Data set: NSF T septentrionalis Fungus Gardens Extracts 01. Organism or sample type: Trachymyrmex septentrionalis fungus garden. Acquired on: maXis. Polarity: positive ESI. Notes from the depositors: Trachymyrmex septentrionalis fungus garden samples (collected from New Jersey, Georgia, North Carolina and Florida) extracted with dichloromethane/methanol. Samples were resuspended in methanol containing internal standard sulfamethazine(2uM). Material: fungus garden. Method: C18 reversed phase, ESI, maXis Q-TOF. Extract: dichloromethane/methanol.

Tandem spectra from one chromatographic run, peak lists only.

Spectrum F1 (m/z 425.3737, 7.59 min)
mz,intensity
167.995,21
177.161,14
187.109,12
187.141,13
189.165,28
191.178,12
201.160,17
203.175,14
204.184,14
205.192,10
209.133,13
213.165,12
217.197,26
231.117,10
250.149,15
251.130,12
262.034,100
271.207,11
297.254,13
330.062,11
422.300,10
425.372,15

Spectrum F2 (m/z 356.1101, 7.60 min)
mz,intensity
175.110,18
190.130,19
206.173,13
217.127,14
219.164,16
245.222,14
257.013,16
264.142,11
266.059,17
276.227,12
277.062,14
279.098,12
280.127,11
287.221,19
297.113,11
300.047,92
322.125,20
323.123,14
324.206,17
354.197,12
354.320,11
356.112,100

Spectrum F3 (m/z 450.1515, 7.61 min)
mz,intensity
199.109,7
200.116,7
209.091,9
227.106,19
255.174,10
258.057,6
260.018,49
269.154,16
283.169,13
284.020,17
284.170,8
300.056,9
316.081,100
317.080,11
322.252,7
335.030,6
394.089,42
394.128,8
395.092,17
396.086,8
397.081,7
450.155,62

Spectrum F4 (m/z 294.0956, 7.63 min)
mz,intensity
166.986,5
167.993,69
168.996,9
169.989,7
170.027,2
173.028,2
190.030,2
191.178,2
193.099,3
211.116,3
218.110,2
219.113,2
229.145,2
230.098,2
232.113,4
239.138,2
273.034,2
276.075,2
279.159,9
280.164,3
284.186,3
294.095,100

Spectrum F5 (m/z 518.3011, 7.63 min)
mz,intensity
188.142,48
189.148,8
199.959,6
201.205,6
204.147,5
228.096,6
273.079,9
287.141,11
294.176,5
310.178,59
311.180,9
312.203,7
332.168,6
336.191,13
337.202,9
369.217,6
377.191,6
414.238,100
415.242,23
488.269,5
501.244,6
515.438,7

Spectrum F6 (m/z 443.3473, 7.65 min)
mz,intensity
176.141,27
181.080,27
197.133,31
200.155,25
213.155,41
215.137,28
221.115,100
228.185,26
237.165,28
251.181,56
253.192,39
255.212,33
269.185,31
280.189,87
281.193,25
283.166,41
286.223,25
296.199,27
366.317,46
405.351,25
407.331,42
426.347,50

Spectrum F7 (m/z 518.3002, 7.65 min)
mz,intensity
183.080,7
188.142,50
189.143,8
199.959,14
209.202,7
215.104,7
222.102,6
225.071,7
228.102,21
259.090,6
269.168,7
287.142,7
297.035,6
310.177,65
329.106,7
336.190,14
359.183,9
360.188,7
400.326,8
414.238,100
415.248,28
416.242,6

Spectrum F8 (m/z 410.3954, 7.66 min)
mz,intensity
189.086,9
191.041,9
197.133,11
221.128,8
245.153,12
247.202,11
254.156,9
254.281,11
266.167,10
270.156,8
282.315,19
292.298,22
293.278,16
293.297,13
310.310,35
317.146,12
328.314,22
335.060,11
341.211,26
408.249,9
408.359,20
410.392,100

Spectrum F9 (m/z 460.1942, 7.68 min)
mz,intensity
167.992,45
171.115,17
178.075,12
181.100,15
187.149,23
188.147,13
201.168,12
205.122,30
219.139,15
223.133,88
224.133,26
234.154,11
237.153,15
247.052,12
257.188,22
275.200,44
290.100,39
293.211,100
294.200,15
441.289,15
441.331,14
443.192,18

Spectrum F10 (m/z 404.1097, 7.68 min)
mz,intensity
179.990,13
191.141,11
219.114,19
223.113,14
234.139,12
237.127,16
238.093,14
247.200,10
255.101,12
256.089,15
265.047,13
275.232,27
290.205,21
301.048,10
326.068,11
345.115,11
370.132,18
371.125,23
372.140,11
372.288,20
402.331,100
404.107,55

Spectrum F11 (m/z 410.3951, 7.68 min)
mz,intensity
184.121,7
194.090,8
203.083,8
205.194,10
216.093,18
217.192,10
225.126,7
243.098,10
251.143,9
265.156,9
282.243,8
310.307,28
312.289,7
328.315,19
329.321,7
341.204,100
342.222,26
354.241,10
383.118,7
391.292,9
408.359,11
410.391,81

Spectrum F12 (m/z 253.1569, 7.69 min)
mz,intensity
171.117,6
178.078,8
179.082,14
180.089,6
182.106,8
183.082,8
191.087,6
192.093,6
193.098,12
195.079,12
197.127,6
205.097,9
206.107,7
210.102,30
211.149,6
213.161,6
219.117,8
220.127,11
223.108,16
225.128,100
226.131,25
253.157,44

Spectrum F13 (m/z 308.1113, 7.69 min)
mz,intensity
164.099,4
166.981,5
167.993,100
168.018,6
168.048,5
169.990,23
192.045,4
196.168,5
199.948,4
203.164,4
207.133,4
207.185,4
209.128,6
223.149,5
228.038,5
233.147,4
246.121,6
247.136,5
255.135,6
279.110,4
291.232,5
308.110,22

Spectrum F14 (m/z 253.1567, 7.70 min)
mz,intensity
165.065,6
168.096,6
175.115,6
182.107,15
185.136,12
190.082,6
192.087,16
195.080,5
196.083,5
197.136,8
198.131,5
199.147,7
202.070,6
205.101,18
206.100,11
207.112,10
210.104,22
219.115,9
223.106,13
225.126,100
226.129,24
253.158,47

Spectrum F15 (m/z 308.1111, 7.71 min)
mz,intensity
167.992,100
168.994,21
169.990,26
170.028,5
171.134,7
174.041,5
176.054,11
178.030,5
189.164,5
197.132,5
207.997,5
218.864,9
235.061,5
246.136,13
247.140,6
278.166,6
292.169,10
293.181,5
297.156,6
306.191,5
306.218,5
308.111,45

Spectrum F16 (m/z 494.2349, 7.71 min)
mz,intensity
167.994,29
168.994,12
181.120,19
189.118,12
193.147,12
221.152,22
249.218,28
250.071,100
251.069,16
252.065,16
253.073,13
277.053,17
277.213,80
278.217,17
304.077,49
316.118,14
322.093,26
348.118,16
427.144,12
462.207,52
464.188,14
494.242,18

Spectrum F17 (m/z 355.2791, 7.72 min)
mz,intensity
167.990,4
175.112,5
175.139,3
176.115,3
181.109,3
189.125,15
190.134,4
207.085,5
241.114,3
254.247,6
265.052,6
266.060,26
267.062,8
272.198,46
300.049,37
301.049,13
308.107,3
322.121,24
323.128,11
336.322,9
341.210,6
355.278,100

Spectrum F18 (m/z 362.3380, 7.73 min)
mz,intensity
175.149,7
182.149,8
184.167,8
189.161,8
196.167,13
207.116,10
210.184,18
213.090,8
224.200,18
238.215,14
238.257,9
245.224,29
246.135,9
257.229,8
263.235,20
266.241,14
280.260,40
281.261,7
283.261,16
292.261,10
359.107,7
362.338,100

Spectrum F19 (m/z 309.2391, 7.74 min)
mz,intensity
166.983,13
167.992,100
168.046,11
169.010,10
169.986,14
179.147,14
185.129,13
189.115,12
197.125,10
200.856,9
210.119,10
225.137,10
228.141,11
266.272,9
276.132,11
277.208,14
278.213,17
279.163,11
283.147,9
292.166,15
293.175,50
294.182,9

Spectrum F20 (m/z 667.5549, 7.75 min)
mz,intensity
219.207,3
237.219,12
238.221,2
254.242,3
305.294,3
306.277,3
309.287,3
333.287,30
334.290,6
351.297,100
352.284,62
353.285,16
369.307,81
370.309,18
371.313,3
387.316,11
388.320,4
667.555,30

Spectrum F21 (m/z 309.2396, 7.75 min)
mz,intensity
166.989,14
167.995,100
168.019,29
169.173,12
174.100,14
176.146,17
177.053,15
179.146,30
216.140,15
221.098,15
226.140,15
228.108,12
239.097,13
240.268,14
261.263,13
277.218,13
281.127,14
291.234,17
292.160,25
292.175,31
293.173,30
294.180,19

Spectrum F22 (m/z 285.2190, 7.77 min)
mz,intensity
166.986,5
169.103,8
185.102,7
185.132,7
185.157,5
199.147,7
203.132,6
205.101,6
209.128,7
213.159,5
216.185,5
225.169,15
227.113,7
227.178,9
243.171,100
244.176,23
257.186,13
267.215,12
270.094,9
272.098,7
283.204,5
285.216,26

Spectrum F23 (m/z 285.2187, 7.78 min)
mz,intensity
173.136,13
183.113,16
185.124,10
187.140,7
199.147,17
200.219,6
202.216,6
206.055,5
211.145,13
223.149,6
225.162,15
226.126,8
226.159,6
243.171,100
244.172,10
267.154,7
268.215,5
269.157,6
270.198,7
271.111,7
277.051,5
285.219,11

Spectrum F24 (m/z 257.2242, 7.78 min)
mz,intensity
173.134,34
186.139,19
187.148,57
199.961,6
200.202,18
201.160,100
204.048,16
214.169,19
229.189,14
257.222,64

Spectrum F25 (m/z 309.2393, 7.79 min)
mz,intensity
167.993,77
168.982,14
169.989,21
178.130,15
179.087,11
179.147,11
180.154,11
185.131,11
189.122,12
189.159,10
191.193,17
199.150,13
219.164,11
219.876,18
227.038,10
231.211,24
249.219,17
277.213,100
278.223,28
293.180,14
298.139,9
307.193,14

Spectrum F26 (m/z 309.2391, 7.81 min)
mz,intensity
166.984,10
167.992,100
168.995,41
175.136,13
179.189,9
187.145,10
189.162,9
191.109,11
193.157,10
195.115,11
199.144,20
203.085,14
204.140,11
229.103,11
244.127,18
261.258,9
277.215,39
281.224,10
290.100,16
290.888,13
307.194,18
307.278,9

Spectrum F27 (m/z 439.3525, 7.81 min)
mz,intensity
175.136,6
197.143,5
199.146,7
201.161,15
205.198,5
209.097,14
215.178,6
226.170,6
229.190,7
239.140,5
241.188,6
244.211,7
247.167,5
249.126,41
275.107,5
309.127,8
317.246,5
327.172,100
328.175,28
393.347,10
405.233,9
416.176,10

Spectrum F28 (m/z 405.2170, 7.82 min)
mz,intensity
167.994,5
195.114,3
197.132,3
206.105,4
221.090,5
223.115,3
231.113,4
249.125,87
250.124,16
251.132,6
255.242,5
265.153,4
276.240,3
285.136,3
288.158,3
297.149,6
299.149,3
327.172,100
327.264,3
328.175,24
329.184,3
403.335,4

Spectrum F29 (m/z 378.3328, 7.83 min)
mz,intensity
173.126,46
197.131,90
200.074,65
203.081,55
204.193,52
209.145,68
214.027,44
221.120,41
226.165,100
236.159,46
237.165,81
243.176,48
247.153,55
253.195,91
259.208,43
264.124,41
277.972,66
279.224,57
306.122,65
330.279,63
362.376,42
363.185,46

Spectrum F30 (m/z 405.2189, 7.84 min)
mz,intensity
166.985,5
167.993,3
171.078,3
191.094,3
219.107,3
221.093,4
222.108,4
223.113,7
225.049,3
234.128,3
243.102,3
249.126,78
250.131,20
251.138,3
305.245,3
316.093,3
321.186,4
327.173,100
328.175,17
329.182,5
348.247,3
369.192,3

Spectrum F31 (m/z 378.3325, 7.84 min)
mz,intensity
171.117,85
172.118,44
183.115,68
197.132,62
198.135,46
203.083,38
211.145,45
213.161,72
219.170,38
225.165,54
226.163,41
227.180,37
236.159,67
237.166,70
248.080,43
251.177,100
253.197,66
256.267,38
261.221,53
263.181,36
279.220,47
369.257,41

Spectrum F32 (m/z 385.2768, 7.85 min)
mz,intensity
195.087,18
201.175,10
203.140,33
204.147,18
217.122,23
219.041,9
219.176,100
220.177,11
229.191,11
234.105,10
238.072,8
242.113,13
248.215,8
256.112,9
260.257,10
261.222,9
293.193,11
305.181,10
307.124,22
365.362,27
369.223,10
383.329,13

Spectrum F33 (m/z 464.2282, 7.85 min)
mz,intensity
167.993,100
169.990,17
201.160,11
207.037,14
207.984,11
219.112,14
223.066,38
225.042,35
226.051,12
229.094,11
251.980,13
268.001,14
285.007,13
299.066,40
300.055,18
301.063,23
359.181,14
367.232,15
391.347,12
446.212,24
461.290,35
461.329,17

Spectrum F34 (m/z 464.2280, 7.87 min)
mz,intensity
167.992,100
169.002,46
214.168,42
225.055,44
229.189,32
230.088,29
267.181,28
299.060,77
300.061,42
301.064,33
350.117,35
360.051,31
381.252,37
381.297,36
383.166,28
416.416,39
428.210,47
430.263,28
446.219,54
461.284,92
461.329,28
462.276,30

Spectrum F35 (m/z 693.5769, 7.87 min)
mz,intensity
239.233,8
263.239,8
307.203,8
311.294,56
312.299,10
359.304,19
360.305,14
377.316,85
378.307,33
395.327,60
396.330,22
407.250,11
549.490,100
550.489,70
575.396,9
633.395,17
635.411,15
690.429,10
690.543,19
691.407,12
691.487,10
693.577,48

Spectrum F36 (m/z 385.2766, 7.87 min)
mz,intensity
173.136,14
181.110,17
189.120,14
205.120,11
207.987,12
208.034,14
217.121,23
219.173,100
253.118,13
257.123,12
257.187,13
257.224,22
259.202,12
276.196,13
277.221,13
293.187,20
296.211,13
305.080,11
336.052,11
356.295,14
365.363,18
383.239,16

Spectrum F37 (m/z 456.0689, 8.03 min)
mz,intensity
179.994,24
180.999,9
182.009,11
191.996,18
192.996,2
193.988,3
207.005,100
208.007,8
209.002,4
227.067,3
228.084,5
255.096,27
256.102,11
257.108,7
272.056,20
273.059,6
274.052,4
289.083,93
290.087,23
291.083,6
292.089,2
312.990,9

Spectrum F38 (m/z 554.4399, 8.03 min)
mz,intensity
283.264,21
284.267,3
340.321,100
341.322,19
366.334,6
552.337,3
554.439,4

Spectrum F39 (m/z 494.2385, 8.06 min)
mz,intensity
167.993,60
175.146,20
191.995,12
239.143,48
240.150,16
241.192,15
245.091,16
250.074,43
276.084,22
277.223,38
279.180,20
283.174,21
293.138,13
304.079,100
305.093,14
327.176,13
336.110,52
368.163,12
475.334,12
476.224,26
477.219,11
492.271,28

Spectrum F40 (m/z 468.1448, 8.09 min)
mz,intensity
209.095,3
211.153,2
223.113,5
253.195,7
260.020,12
286.034,6
287.145,16
288.147,3
311.294,29
312.050,7
312.298,5
328.321,9
364.082,100
365.087,24
366.078,7
367.080,3
368.353,46
369.351,8
390.104,5
391.101,4
466.258,5
468.144,75

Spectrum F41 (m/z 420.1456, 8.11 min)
mz,intensity
167.992,5
179.998,2
191.144,16
192.146,5
206.119,2
237.061,2
241.090,2
248.167,7
250.069,7
251.075,3
268.079,3
284.056,100
285.060,12
285.146,2
286.051,4
304.227,35
305.228,9
306.233,3
386.305,17
387.313,6
418.187,16

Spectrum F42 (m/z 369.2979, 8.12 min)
mz,intensity
166.988,6
199.142,4
199.967,54
200.968,6
201.161,4
201.960,5
205.024,4
213.168,8
213.980,6
215.178,4
229.201,3
244.173,4
248.131,3
273.219,4
283.298,3
289.193,7
300.234,5
311.238,3
351.192,3
352.195,3
352.304,5
369.298,100

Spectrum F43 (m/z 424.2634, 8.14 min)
mz,intensity
201.163,3
203.099,4
223.035,3
223.110,19
224.112,8
225.124,7
251.143,100
251.189,4
252.145,21
253.153,3
269.159,3
284.063,4
285.060,5
286.053,21
287.050,5
301.158,18
302.161,7
320.931,3
329.189,22
330.191,7
413.262,2
422.379,7

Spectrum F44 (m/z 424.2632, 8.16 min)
mz,intensity
223.046,19
223.113,25
224.054,2
224.115,6
225.046,2
225.124,7
251.143,100
252.145,24
253.154,5
256.024,19
257.026,2
270.112,3
285.053,3
286.058,3
288.124,6
301.158,18
302.161,3
308.165,2
309.257,2
326.173,3
329.191,21
330.196,3

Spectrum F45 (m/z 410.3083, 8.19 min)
mz,intensity
166.991,41
187.147,54
191.139,49
209.134,100
210.146,51
220.124,39
232.102,41
235.109,48
249.161,44
251.179,50
253.199,63
255.172,83
263.175,42
278.102,51
294.232,41
294.263,60
304.082,49
308.116,46
313.255,41
370.127,72
372.125,43
383.179,46

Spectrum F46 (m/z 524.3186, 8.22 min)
mz,intensity
181.052,8
183.124,10
184.080,100
184.106,12
191.144,12
203.116,10
230.147,9
232.103,19
236.109,9
251.153,8
324.140,10
346.218,12
348.249,8
356.162,8
403.316,9
463.329,22
464.336,8
468.259,9
521.366,10
522.253,12
522.351,9
522.400,9

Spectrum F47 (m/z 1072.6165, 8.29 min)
mz,intensity
549.486,3
667.551,2
668.568,2
689.534,3
691.312,100
692.317,34
693.322,7
693.580,17
694.578,3

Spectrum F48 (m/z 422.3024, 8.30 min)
mz,intensity
171.140,4
187.148,4
199.150,3
205.103,3
209.134,2
223.147,4
246.137,3
249.128,9
251.147,6
255.173,3
265.155,3
272.141,4
284.265,3
292.973,4
293.126,2
294.973,4
327.176,29
328.173,6
404.293,35
405.294,5
420.361,5
422.302,100

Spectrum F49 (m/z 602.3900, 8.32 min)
mz,intensity
202.078,6
205.157,6
211.133,20
229.143,6
239.145,28
243.141,7
260.034,7
280.195,5
289.220,5
291.226,6
334.308,5
339.193,6
364.085,6
365.088,7
377.074,5
413.218,100
414.217,33
431.230,16
432.227,8
585.361,96
586.363,41
587.362,6

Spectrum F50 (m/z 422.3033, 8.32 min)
mz,intensity
203.141,20
205.202,22
207.128,17
209.129,32
250.174,22
251.149,24
252.151,18
257.097,19
259.203,18
292.973,54
295.249,18
297.254,25
321.253,20
404.157,18
404.293,73
405.285,16
406.319,25
419.259,21
419.416,21
420.363,25
420.397,24
422.305,100

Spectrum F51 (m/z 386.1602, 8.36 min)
mz,intensity
168.021,3
177.130,3
186.088,5
187.150,4
220.185,3
224.202,3
227.182,4
243.171,6
260.020,75
261.024,7
262.015,7
276.203,5
284.248,4
300.062,5
300.218,5
301.229,4
302.250,5
342.275,6
343.280,4
383.312,17
384.324,24
386.159,100

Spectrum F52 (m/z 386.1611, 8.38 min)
mz,intensity
168.012,4
173.129,6
176.158,4
182.155,5
183.157,5
185.136,5
187.147,7
198.145,4
200.037,4
205.190,4
243.175,5
260.019,59
260.203,12
261.024,9
264.232,10
267.211,5
276.190,6
342.284,8
383.318,6
384.329,45
384.371,5
386.163,100

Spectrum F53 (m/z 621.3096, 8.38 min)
mz,intensity
180.083,1
185.131,1
213.167,1
279.112,2
313.278,3
315.272,1
324.200,1
335.185,2
350.089,1
412.374,1
433.155,11
434.164,3
546.260,2
561.341,1
562.256,1
562.343,1
565.246,18
566.248,3
591.255,1
619.331,2
619.473,1
621.311,100

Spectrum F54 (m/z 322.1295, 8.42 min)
mz,intensity
167.995,64
168.027,2
168.994,9
169.990,6
206.008,2
222.223,2
224.014,1
225.065,1
241.143,2
260.142,1
304.117,5
322.129,100

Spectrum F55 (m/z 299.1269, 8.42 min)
mz,intensity
187.001,84
189.009,50
209.132,54
214.130,19
228.229,100
229.238,51
231.056,41
232.129,37
237.166,39
239.162,46
240.133,45
241.195,41
242.247,36
253.204,14
259.157,35
296.227,15
297.274,55

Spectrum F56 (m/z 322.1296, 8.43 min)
mz,intensity
166.985,4
167.995,57
168.036,2
168.996,6
169.989,4
190.034,2
240.137,3
244.166,2
260.146,1
288.145,1
304.116,5
320.293,1
322.129,100

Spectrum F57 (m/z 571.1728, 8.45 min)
mz,intensity
229.189,2
232.040,2
233.102,3
244.007,5
281.144,2
304.138,5
305.141,3
331.214,7
369.159,2
377.044,11
399.027,29
400.029,6
401.028,3
404.185,35
405.191,9
406.180,2
457.274,2
471.330,2
569.331,3
569.406,4
569.537,15
571.172,100

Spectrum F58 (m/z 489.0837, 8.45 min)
mz,intensity
172.958,88
174.961,54
181.108,49
195.109,49
201.133,47
202.099,58
204.184,49
209.132,82
218.103,57
225.161,89
291.243,72
312.209,52
320.196,48
326.223,52
341.322,52
355.222,47
375.186,54
406.341,89
408.115,47
484.360,50
486.408,100
487.356,96

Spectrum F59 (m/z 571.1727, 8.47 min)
mz,intensity
173.155,3
232.043,3
244.010,5
304.146,3
313.210,3
331.291,3
333.245,3
377.041,10
378.059,4
379.045,4
380.051,3
399.027,44
400.031,10
401.019,6
404.186,43
405.191,16
406.187,4
551.516,3
568.360,3
569.358,3
569.538,15
571.172,100

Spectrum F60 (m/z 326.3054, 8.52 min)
mz,intensity
186.186,17
199.964,6
213.196,7
217.096,12
218.009,13
221.091,15
223.148,12
224.057,15
224.078,11
227.105,13
239.238,15
241.129,23
242.238,14
266.248,16
269.088,11
273.250,13
284.295,12
296.195,6
299.183,9
309.221,17
310.227,13
326.307,100

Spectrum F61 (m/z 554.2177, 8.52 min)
mz,intensity
223.062,10
225.044,9
225.091,4
226.042,2
227.031,3
239.144,100
240.146,19
241.152,2
266.997,4
281.055,4
285.011,8
299.063,10
300.056,4
316.081,3
355.069,16
356.069,7
356.113,3
357.067,3
387.226,3
498.154,4
499.156,3
554.219,12

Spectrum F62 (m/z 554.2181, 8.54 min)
mz,intensity
223.064,14
224.064,3
225.043,11
227.041,3
239.143,100
240.147,13
266.999,6
285.014,12
287.009,3
299.062,20
300.058,3
301.061,3
303.020,5
316.089,4
355.073,17
356.069,10
371.105,3
387.233,4
498.159,7
551.370,4
552.454,3
554.217,8

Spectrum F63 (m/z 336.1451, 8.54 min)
mz,intensity
167.994,96
168.994,29
169.992,19
188.052,14
198.181,15
215.084,14
225.143,12
253.074,16
254.150,14
256.172,13
256.262,24
257.179,19
274.165,9
281.135,13
296.321,17
334.220,51
334.319,31
336.150,100
